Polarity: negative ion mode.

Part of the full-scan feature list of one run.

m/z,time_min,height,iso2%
667.503,14.74,2.5e1,-
725.509,14.74,2.2e1,-
407.272,14.75,4.8e1,-
112.987,14.75,1.9e1,-
299.256,14.76,1.3e1,-
326.191,14.76,1.7e1,-
182.857,14.76,1.6e1,-
423.319,14.76,1.1e1,-
481.329,14.77,2.9e1,-
163.871,14.77,1.4e1,-
293.180,14.78,6.4e1,-
451.332,14.79,3.9e1,-
713.491,14.79,2.9e1,-
339.192,14.79,1.2e1,-
113.927,14.79,1.1e1,-
127.868,14.79,9.1e0,-
195.814,14.81,2.2e1,-
513.335,14.81,1.4e1,-
178.860,14.82,2.4e1,-
102.951,14.82,1.5e1,-
698.512,14.82,5.0e1,-
437.345,14.82,2.7e1,-
161.866,14.82,1.9e1,-
485.286,14.83,6.2e1,-
465.331,14.83,4.4e1,-
712.516,14.83,3.4e1,-
118.903,14.83,2.1e1,-
159.870,14.83,1.5e1,-
494.110,14.84,3.0e1,-
492.111,14.84,1.9e1,-
486.282,14.84,1.9e1,-
719.525,14.85,1.5e1,-
171.834,14.86,1.1e1,-
437.333,14.87,3.1e1,-
321.208,14.87,2.1e1,-
707.524,14.87,3.7e1,-
195.810,14.87,2.4e1,-
199.857,14.88,2.4e1,-
670.502,14.89,5.9e1,-
685.518,14.89,5.3e1,-
